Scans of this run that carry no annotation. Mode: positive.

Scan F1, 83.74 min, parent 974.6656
315.102 16
588.865 12
617.596 13
618.361 12
627.665 73
655.746 83
678.161 19
689.687 56
783.819 16
789.387 12
838.719 100
843.914 21
856.924 33
889.781 13
902.817 17
916.207 39
956.699 82
958.089 24

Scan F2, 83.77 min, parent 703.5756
184.042 100
184.882 2
339.259 4
340.368 3
364.327 11
365.342 12
605.574 4
685.659 19
686.694 4

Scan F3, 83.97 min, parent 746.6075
184.047 100
386.236 2
433.100 3
463.492 3
603.828 4
605.567 100
606.706 3
703.582 35
704.563 5
728.790 5
729.714 5

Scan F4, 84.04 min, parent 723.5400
359.386 15
364.302 12
365.305 15
415.334 4
464.533 6
467.992 5
537.444 5
577.706 11
596.455 4
597.460 10
599.591 100
607.434 6
625.775 12
663.731 4
664.584 10
705.671 20
706.632 14
715.794 5

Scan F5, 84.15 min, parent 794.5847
184.104 22
199.021 11
437.438 7
457.449 11
459.378 14
464.250 13
495.505 17
507.617 7
509.674 16
521.577 45
523.565 100
524.250 7
535.741 26
537.506 14
549.660 34
653.691 42
735.675 51
777.614 19

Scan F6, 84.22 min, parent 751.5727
299.831 14
362.359 12
364.273 100
365.361 70
387.273 58
388.318 39
390.293 46
391.305 53
392.296 25
393.320 13
479.481 13
610.532 22
627.624 23
645.385 17
653.772 13
708.706 20
709.656 22
733.717 46

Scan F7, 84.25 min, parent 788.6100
184.012 100
506.411 4
524.472 5
531.466 7
532.594 8
559.620 4
560.554 4
603.648 49
607.577 6
638.404 4
647.643 7
729.498 15
730.619 4
745.662 5
746.539 5
770.148 3
770.968 10
771.650 6

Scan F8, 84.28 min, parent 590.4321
205.099 3
236.286 3
237.281 4
250.310 3
255.272 9
266.250 4
381.259 2
399.275 2
427.373 5
473.327 3
503.464 2
508.381 3
518.477 4
529.526 6
547.739 3
555.441 3
572.578 28
573.433 100

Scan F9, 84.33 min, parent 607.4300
137.101 5
249.203 7
265.254 29
266.325 30
267.329 12
268.259 5
269.312 4
322.362 5
353.354 4
369.333 3
445.945 4
495.321 10
532.615 5
551.346 100
589.639 11
590.723 7
598.485 7
599.177 3

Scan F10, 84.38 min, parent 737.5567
184.117 26
245.216 15
263.248 100
265.271 30
287.195 16
419.379 19
455.420 15
475.290 15
551.490 14
591.690 25
601.449 51
613.576 83
615.384 16
625.643 23
663.534 32
719.281 26
720.006 51
721.013 32

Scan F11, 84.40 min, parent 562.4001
147.180 13
242.185 12
271.113 10
283.307 15
292.839 17
314.107 13
326.243 13
343.186 13
426.230 14
440.489 10
475.304 12
485.242 15
524.406 12
543.478 18
544.627 100
545.511 62
547.264 13
554.166 32

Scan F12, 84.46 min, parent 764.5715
184.070 37
289.185 10
378.378 17
467.543 14
477.689 10
493.460 22
519.553 11
521.640 47
536.900 11
547.669 11
579.630 16
623.606 100
679.519 12
680.411 9
705.629 16
729.120 17
746.735 37
747.618 14

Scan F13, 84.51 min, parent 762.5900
184.009 100
185.022 19
186.056 9
378.317 8
385.353 2
450.121 2
476.268 2
478.386 4
507.555 3
563.727 2
577.551 33
621.741 3
625.736 3
626.785 2
674.767 3
703.518 2
719.506 7
745.530 5

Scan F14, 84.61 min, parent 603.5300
137.099 6
149.155 7
165.213 9
237.268 7
245.294 13
247.251 25
263.330 18
265.235 100
266.284 8
313.259 7
319.327 11
321.269 27
333.230 9
339.344 13
341.276 62
521.603 9
529.590 18
585.523 16

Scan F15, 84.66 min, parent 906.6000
311.256 17
577.493 30
596.644 14
605.720 19
607.720 30
624.509 47
633.704 21
637.489 25
646.565 60
647.606 19
693.383 18
715.373 13
747.769 14
754.541 16
784.518 18
821.634 100
847.913 28
888.983 15

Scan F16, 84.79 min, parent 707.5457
184.014 100
185.049 26
233.271 5
357.349 6
395.451 5
496.563 6
560.203 5
566.572 6
571.552 10
581.342 13
609.681 6
622.846 9
625.499 5
647.490 6
663.706 6
675.538 8
689.736 13
690.562 8

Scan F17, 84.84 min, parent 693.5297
184.068 70
185.148 40
262.980 44
356.753 19
405.254 15
411.231 14
414.874 14
437.283 41
455.385 33
581.525 15
633.776 20
637.514 27
649.691 23
651.346 21
668.281 18
675.655 100
676.534 40
685.204 21

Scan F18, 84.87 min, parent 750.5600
184.069 3
266.322 4
359.208 6
361.303 15
364.349 100
365.385 11
387.369 43
390.301 43
392.343 17
482.303 3
507.515 4
577.583 3
609.746 14
626.467 12
665.354 6
707.692 16
708.707 4
732.710 40

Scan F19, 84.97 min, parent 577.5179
123.100 4
135.170 7
137.122 13
149.161 6
151.170 6
163.051 5
165.206 9
237.265 14
239.187 53
247.225 20
265.236 100
313.265 5
321.318 26
341.356 10
503.582 18
559.562 11
569.254 7
577.512 99

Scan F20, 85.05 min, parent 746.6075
184.030 100
184.815 2
386.258 2
482.465 2
605.686 83
623.621 5
703.489 20
704.668 3
728.562 5
729.704 6

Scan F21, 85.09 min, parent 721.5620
184.079 100
357.885 8
392.841 8
449.103 9
478.077 8
575.908 9
592.436 6
595.472 60
596.547 6
597.551 42
606.522 78
623.661 7
637.688 7
656.509 15
661.556 22
685.708 10
703.638 33
704.616 36

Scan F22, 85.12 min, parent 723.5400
184.127 4
299.253 5
308.147 3
352.376 3
364.287 6
365.343 7
485.495 3
512.513 3
577.569 5
596.369 3
597.528 6
599.609 100
607.498 3
625.684 10
649.184 3
664.538 16
705.591 14
706.640 10

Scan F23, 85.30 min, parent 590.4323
135.106 3
291.132 6
307.369 5
325.270 4
381.210 3
382.386 3
471.393 3
475.373 6
503.686 5
515.908 4
530.224 10
531.112 8
535.481 4
547.264 3
550.885 3
571.549 8
572.830 10
573.542 100

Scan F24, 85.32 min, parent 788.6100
184.036 100
504.448 6
519.554 4
523.795 4
524.547 5
533.232 4
603.608 50
607.486 8
643.767 3
647.768 6
665.614 5
711.815 4
729.687 10
745.623 10
746.503 7
761.404 4
770.576 9
771.686 9

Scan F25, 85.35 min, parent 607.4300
135.158 5
149.168 5
153.092 5
265.332 22
266.300 20
267.272 19
268.258 7
321.294 7
341.315 9
495.407 12
532.595 16
533.509 5
547.476 5
550.926 18
551.531 100
589.415 15
598.435 13
599.442 6

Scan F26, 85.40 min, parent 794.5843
184.105 47
198.901 7
437.285 9
463.407 8
464.389 10
465.308 8
495.556 20
521.577 42
523.507 100
535.555 26
537.454 12
549.647 49
551.520 23
653.660 44
710.298 7
735.595 48
777.019 10
777.841 17

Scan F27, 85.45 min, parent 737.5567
184.122 12
189.204 11
263.282 100
303.312 13
319.374 21
327.291 14
381.361 15
475.410 21
509.695 11
591.743 16
593.654 18
601.510 39
611.542 11
663.599 21
702.571 11
719.673 47
720.621 12
726.349 17

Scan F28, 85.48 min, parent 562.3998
155.803 14
263.157 14
277.270 18
309.210 15
330.345 18
403.926 23
426.079 17
449.154 17
498.362 17
502.504 35
517.346 21
518.466 16
527.425 50
532.526 20
534.435 18
544.051 47
544.663 100
545.441 42

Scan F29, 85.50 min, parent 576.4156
237.131 26
246.212 23
263.231 19
264.312 19
265.282 28
266.195 48
294.271 19
306.225 27
322.264 22
334.203 17
340.398 42
380.406 17
404.375 18
475.244 26
502.674 57
532.761 18
558.643 100
559.623 95

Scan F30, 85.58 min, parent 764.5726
184.036 16
184.839 8
387.449 10
491.563 11
493.478 49
507.594 14
519.514 15
521.599 13
577.635 11
579.463 13
605.633 9
613.562 10
623.588 100
705.544 11
711.733 13
746.341 11
746.954 10
747.915 9

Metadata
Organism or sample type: Homo sapiens
Acquired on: LTQ Orbitrap Velos
Preparation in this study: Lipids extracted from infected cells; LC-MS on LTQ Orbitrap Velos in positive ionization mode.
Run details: dose: MOI 5; treatment: icSARS-CoV infection; strain: 2B4; material: cells; time: 72 h post-infection; method: lipidomics, positive ionization, LTQ Orbitrap Velos
Study: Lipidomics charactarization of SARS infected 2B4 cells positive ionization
